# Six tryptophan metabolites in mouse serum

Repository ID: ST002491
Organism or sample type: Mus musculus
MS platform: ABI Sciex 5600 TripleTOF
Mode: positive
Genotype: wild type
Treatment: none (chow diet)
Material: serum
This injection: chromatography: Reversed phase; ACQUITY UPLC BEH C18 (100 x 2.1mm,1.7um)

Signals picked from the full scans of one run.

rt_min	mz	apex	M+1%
3.46	52.0055	1.3e2	-
3.46	62.8664	6.6e1	-
3.50	279.1340	2.2e3	-
3.50	155.0704	1.3e3	-
3.54	345.0207	2.0e2	-
3.54	186.0837	2.0e2	-
3.54	126.9695	1.3e2	-
3.54	143.9593	9.6e1	-
3.54	249.1870	9.3e1	-
3.54	119.0866	8.9e1	-
3.58	199.0951	4.4e2	-
3.58	55.0092	1.4e2	-
3.58	128.9504	9.8e1	-
3.58	195.9133	8.2e1	-
3.63	412.1713	2.3e3	-
3.67	221.0921	1.4e3	-
3.67	194.0810	6.3e2	-
3.67	139.0744	5.7e2	-
3.67	165.0545	4.3e2	-
3.67	277.1229	2.1e2	-
3.71	462.1908	1.8e2	-
3.76	392.2816	2.5e2	-
3.76	313.1422	2.2e2	-
3.76	56.0494	8.6e1	-
3.80	61.0393	2.3e2	-
3.80	142.9627	1.7e2	-
3.84	161.0960	2.1e2	-
3.89	236.9440	1.7e2	-
3.89	145.9288	1.1e2	-
3.93	168.0626	1.3e3	-
3.93	272.1347	1.3e3	-
3.93	146.0804	2.6e2	-
3.93	72.0804	2.1e2	-
3.93	164.9197	1.5e2	-
3.93	215.0159	1.1e2	-
3.97	195.1001	3.5e2	-
3.97	127.0376	2.5e2	-
3.97	413.1545	1.7e2	-
3.97	123.0546	6.5e1	-
4.02	146.0588	9.0e2	-
4.02	304.1501	4.4e2	-
4.02	166.0851	4.1e2	-
4.02	234.9653	1.5e2	-
4.02	195.9138	1.4e2	-
4.02	142.9380	1.3e2	-
4.02	305.1476	9.6e1	-
4.06	197.0797	3.1e2	-
4.06	182.0821	2.8e2	-
4.06	139.0729	2.1e2	-
4.06	355.0690	1.5e2	-
4.06	131.9288	1.4e2	-
4.06	234.0953	1.4e2	-
4.06	820.8646	1.2e2	-
4.06	214.1166	1.1e2	-
4.06	204.9812	1.1e2	-
4.06	98.9835	1.1e2	-
4.06	62.8651	7.8e1	-
4.06	145.0492	7.2e1	-
4.10	271.1145	1.1e3	-
4.10	249.1314	3.8e2	-
4.10	177.0898	3.4e2	-
4.10	55.0087	1.5e2	-
4.15	284.2062	2.0e3	-
4.15	199.0959	1.9e3	-
4.15	275.1100	1.4e3	-
4.15	207.0618	5.8e2	-
4.15	181.0860	4.9e2	-
4.15	163.0748	4.6e2	-
4.15	185.0797	2.3e2	-
4.15	167.0700	1.7e2	-
4.15	60.0440	1.6e2	-
4.15	255.0605	1.2e2	-
4.19	208.9434	1.6e2	-
4.19	185.9854	1.3e2	-
4.19	279.0920	1.3e2	-
4.19	117.9341	1.1e2	-
4.23	114.0904	1.0e3	-
4.23	225.0738	6.4e2	-
4.23	335.1250	5.8e2	-
4.23	821.3680	3.2e2	-
4.23	122.9633	3.1e2	-
4.28	307.0837	2.4e2	-
4.28	190.9341	1.8e2	-
4.28	53.8440	8.5e1	-
4.28	81.9365	8.3e1	-
4.32	190.0489	8.2e2	-
4.32	140.0676	4.0e2	-
4.32	348.0685	2.8e2	-
4.32	160.0748	2.7e2	-
4.32	392.2864	1.7e2	-
4.32	249.1860	1.3e2	-
4.36	427.1003	2.2e3	-
4.36	359.1266	1.4e3	-
4.36	332.0973	1.7e2	-
4.40	435.1275	9.3e2	-
4.40	271.9970	4.9e2	-
4.40	116.0709	1.9e2	-
4.40	113.1063	1.7e2	-
4.45	137.0591	1.9e3	-
4.45	141.0903	1.5e3	-
4.45	299.0439	8.7e2	-
4.45	109.0643	4.3e2	-
4.45	81.0690	4.3e2	-
4.45	79.0537	2.2e2	-
4.49	201.1087	7.1e2	-
4.49	214.0766	5.7e2	-
4.53	155.1066	2.6e2	-
4.53	137.0953	2.5e2	-
4.53	444.1767	2.3e2	-
4.53	119.0864	1.4e2	-
4.58	181.0831	2.9e2	-
4.58	142.9380	9.6e1	-
4.58	55.9337	9.2e1	-
4.62	211.0939	1.6e3	-
4.62	365.0833	1.6e3	-
4.62	153.0906	9.0e2	-
4.62	218.9695	2.7e2	-
4.62	360.1280	2.2e2	-
4.62	236.9412	1.3e2	-
4.66	155.0017	2.6e2	-
4.66	309.2012	2.4e2	-
4.66	443.2246	2.0e2	-
4.66	142.9635	1.8e2	-
4.66	68.9931	1.7e2	-
4.66	114.9713	9.5e1	-
4.66	56.0490	9.0e1	-
4.71	130.9658	5.9e2	-
4.71	325.0911	1.9e2	-
4.71	308.0891	1.9e2	-
4.71	172.9784	1.8e2	-
4.71	195.9117	1.8e2	-
4.71	79.0206	1.6e2	-
4.71	143.9582	1.6e2	-
4.71	156.9657	1.3e2	-
4.71	185.9845	1.2e2	-
4.71	373.0957	9.6e1	-
4.75	390.1847	7.0e2	-
4.75	385.6099	2.1e2	-
4.75	149.0230	1.6e2	-
4.75	436.3425	1.5e2	-
4.75	133.9282	1.4e2	-
4.75	142.9662	1.1e2	-
4.75	355.1082	1.1e2	-
4.79	322.1693	2.4e2	-
4.84	241.1070	1.9e2	-
4.84	161.0960	8.9e1	-
4.88	125.0594	1.1e3	-
4.88	332.0926	1.0e2	-
4.92	203.0513	1.4e3	-
4.92	137.0959	3.3e2	-
4.92	173.1171	2.2e2	-
4.92	263.1387	2.0e2	-
4.92	55.0078	1.7e2	-
4.92	109.1010	8.4e1	-
4.97	276.1808	1.7e3	-
4.97	213.1106	1.3e3	-
4.97	286.1377	6.9e2	-
4.97	195.1009	6.2e2	-
4.97	481.1373	5.0e2	-
4.97	177.0906	4.8e2	-
4.97	271.1152	2.4e2	-
4.97	372.0990	1.5e2	-
4.97	89.9390	1.5e2	-
4.97	269.1363	1.3e2	-
4.97	399.9133	1.2e2	-
4.97	247.0877	1.2e2	-
4.97	293.9885	1.1e2	-
4.97	136.0611	9.3e1	-
4.97	177.0529	9.1e1	-
5.01	134.0596	7.7e2	-
5.01	232.9770	6.2e2	19
5.01	212.0934	5.5e2	-
5.01	507.1163	5.4e2	38
5.01	308.9628	5.3e2	-
5.01	399.9822	3.9e2	-
5.01	377.9304	3.8e2	-
5.01	287.0782	3.2e2	-
5.01	292.9910	3.2e2	-
5.01	492.9728	3.1e2	-
5.01	527.2839	2.7e2	-
5.01	243.1224	2.3e2	-
5.01	214.0169	2.2e2	-
5.01	413.2647	2.2e2	-
5.01	309.9647	2.1e2	-
5.01	325.9629	2.0e2	-
5.01	265.0984	1.7e2	-
5.01	175.0342	1.4e2	-
5.01	145.0494	9.0e1	-
5.01	71.9286	8.4e1	-
5.05	132.0439	4.2e2	-
5.05	543.2778	3.9e2	-
5.05	193.0836	2.2e2	-
5.05	133.0511	2.0e2	-
5.05	480.1995	1.8e2	-
5.05	284.9394	1.0e2	-
5.05	349.9905	7.2e1	-
5.10	221.0786	3.4e2	-
5.10	290.9904	2.3e2	-
5.14	239.0888	1.5e3	-
5.14	253.1048	1.0e3	-
5.14	612.9260	3.1e2	-
5.18	654.3428	4.1e2	-
5.18	229.1035	2.2e2	-
5.18	167.0705	1.9e2	-
5.23	245.1359	2.3e3	14
5.23	171.1121	1.6e3	-
5.23	207.0630	9.8e2	-
5.23	515.2839	3.7e2	-
5.23	223.1537	2.2e2	-
5.23	259.1145	2.0e2	-
5.23	149.0590	1.1e2	-
5.23	182.9587	1.0e2	-
5.27	169.0851	2.3e3	-
5.27	151.0746	1.5e3	-
5.27	232.1536	1.3e3	-
5.27	123.0798	1.2e3	-
5.27	258.0193	3.7e2	-
5.27	165.0907	3.2e2	-
5.27	141.0900	2.7e2	-
5.27	185.0806	2.2e2	-
5.27	715.6462	1.5e2	-
5.27	441.1729	1.5e2	-
5.27	131.9293	1.1e2	-
5.31	239.0887	1.3e3	-
5.31	128.9502	1.4e2	-
5.35	485.2729	1.6e3	-
5.35	527.2809	3.0e2	-
5.35	612.3362	2.4e2	-
5.35	171.1000	2.0e2	-
5.35	613.3403	1.9e2	-
5.35	148.0383	1.7e2	-
5.35	355.1034	1.7e2	-
5.35	172.9763	1.5e2	-
5.35	126.9687	1.4e2	-
5.35	161.0947	1.3e2	-
5.35	384.3124	1.3e2	-
5.35	193.9183	9.9e1	-
5.40	299.0449	1.4e3	-
5.40	554.2941	3.1e2	-
5.40	441.2456	2.1e2	-
5.40	445.1135	1.6e2	-
5.40	72.9367	6.6e1	-
5.44	457.2636	4.5e2	-
5.44	167.0678	4.1e2	-
5.44	343.1455	4.1e2	-
5.44	127.0746	3.2e2	-
5.44	656.3588	2.3e2	58
5.48	137.0954	5.8e2	-
5.48	119.0850	4.0e2	-
5.48	236.9383	1.4e2	-
5.53	335.1246	2.2e2	-
5.53	358.2004	2.2e2	-
5.53	308.0898	1.7e2	-
5.53	83.9965	1.4e2	-
5.53	341.0932	1.1e2	-
5.53	116.0705	8.7e1	-
5.57	283.1147	1.9e3	-
5.57	194.0803	1.2e3	-
5.57	225.1115	6.1e2	-
5.57	507.1179	5.6e2	-
5.57	723.4041	4.2e2	-
5.57	265.1036	3.5e2	-
5.57	737.4193	3.1e2	-
5.57	207.1008	2.5e2	-
5.57	279.0913	2.2e2	-
5.57	638.3510	2.0e2	-
5.57	348.0718	1.8e2	-
5.57	541.2999	1.7e2	-
5.57	195.9119	1.7e2	-
5.57	91.0533	1.6e2	-
5.57	379.1944	1.3e2	-
5.61	287.1461	5.9e2	-
5.61	208.9435	2.2e2	-
5.61	235.0954	2.2e2	-
5.61	471.2536	1.9e2	-
5.66	243.1223	9.5e2	20
5.66	225.0461	4.7e2	-
5.66	215.1251	2.8e2	-
5.66	261.1336	1.2e2	-
5.66	199.0951	8.4e1	-
5.66	56.0495	6.7e1	-
5.70	232.1538	1.0e3	-
5.70	132.1016	3.3e2	-
5.70	372.0991	3.0e2	-
5.70	223.0944	1.4e2	-
5.74	371.0995	5.8e2	-
5.74	626.3511	5.4e2	-
5.74	195.0616	3.8e2	-
5.74	665.3624	2.8e2	-
5.74	723.4086	2.7e2	-
5.74	117.9343	2.3e2	-
5.74	52.0051	2.1e2	-
5.74	142.9641	2.0e2	-
5.74	848.4827	1.6e2	-
5.74	56.0114	1.5e2	-
5.79	312.2377	6.7e2	-
5.79	267.1796	5.7e2	-
5.79	302.1957	3.1e2	-
5.83	307.1131	1.0e3	-
5.83	263.1488	8.7e2	-
5.83	196.0940	5.1e2	-
5.83	563.2368	4.4e2	-
5.83	303.1411	3.9e2	-
5.83	495.2197	2.3e2	-
5.87	596.3406	1.1e3	45
5.87	834.4671	2.1e2	-
6.00	499.2891	1.2e3	48
6.00	737.4228	6.0e2	-
6.00	945.5415	5.0e2	-
6.00	477.3061	4.6e2	-
6.00	876.4868	4.2e2	-
6.00	478.3099	3.5e2	-
6.00	124.9639	3.4e2	-
6.00	96.9603	3.4e2	-
6.00	122.0956	2.9e2	-
6.00	82.9963	1.3e2	-
6.00	164.9200	1.0e2	-
6.05	620.7444	5.9e2	51
6.05	834.4806	4.5e2	-
6.05	427.7540	1.9e2	-
6.09	271.1151	2.0e3	-
6.09	231.1227	1.2e3	-
6.09	166.0861	5.0e2	-
6.09	834.2544	3.7e2	-
6.09	173.0801	1.4e2	-
6.13	811.2698	1.0e3	69
6.13	833.2503	5.1e2	81
6.13	822.7595	4.6e2	-
6.13	737.4139	3.6e2	-
6.13	839.2256	1.7e2	-
6.17	151.0746	2.3e3	-
6.17	707.4089	2.2e3	35
6.17	123.0795	1.0e3	16
6.17	181.0838	1.0e3	-
6.17	139.0752	8.3e2	-
6.17	239.0895	7.6e2	-
6.17	267.1194	5.1e2	-
6.17	259.1513	4.8e2	-
6.17	343.2192	4.0e2	-
6.17	199.0952	4.0e2	-
6.17	861.4898	2.3e2	-
6.17	971.5539	2.3e2	-
6.17	52.0055	1.0e2	-
6.22	771.2908	1.7e3	70
6.22	283.1155	1.4e3	-
6.22	373.1461	1.2e3	-
6.22	311.2055	7.9e2	-
6.22	782.2816	7.5e2	66
6.22	356.2648	7.5e2	-
6.22	328.2324	4.6e2	-
6.22	140.0675	4.3e2	-
6.22	335.1279	2.9e2	-
6.22	434.1874	2.3e2	-
6.22	830.2405	2.2e2	-
6.22	193.0835	1.3e2	-
6.22	513.2676	1.3e2	-
6.22	116.0700	1.2e2	-
6.26	253.1040	2.2e3	-
6.26	822.2593	7.1e2	-
6.26	347.1676	6.5e2	-
6.26	848.4881	6.3e2	29
6.26	483.2880	5.1e2	53
6.26	812.2744	5.0e2	-
6.26	837.7249	3.0e2	127
6.26	393.2076	2.7e2	-
6.26	824.2585	2.6e2	-
6.26	126.9681	1.6e2	-
6.26	56.0115	1.6e2	-
6.26	423.2004	1.5e2	-
6.26	64.0050	9.4e1	-
6.30	412.2093	5.3e2	-
6.35	421.2038	7.6e2	-
6.35	185.1150	3.9e2	-
6.35	831.4954	2.7e2	-
6.39	610.3558	1.9e3	38
6.39	818.4769	1.3e3	54
6.39	566.3297	2.3e2	-
6.39	60.0441	1.4e2	-
6.43	272.0335	9.5e2	-
6.43	263.0863	8.4e2	-
6.43	273.0409	6.8e2	-
6.43	223.0947	5.9e2	-
6.43	573.1568	3.8e2	-
6.43	538.8230	3.6e2	-
6.43	143.0696	3.5e2	-
6.43	207.0989	1.5e2	-
6.43	117.9339	1.4e2	-
6.43	119.0855	8.9e1	-
6.43	247.0939	8.7e1	-
6.48	188.0703	1.8e3	-
6.48	208.0952	1.6e3	-
6.48	183.1003	8.0e2	-
6.48	125.0954	7.0e2	-
6.48	225.1113	5.4e2	-
6.48	960.5554	4.7e2	-
6.48	886.5276	4.3e2	78
6.48	723.4319	3.7e2	-
6.48	398.7535	3.5e2	-
6.48	360.2136	2.7e2	-
6.48	190.9328	2.7e2	-
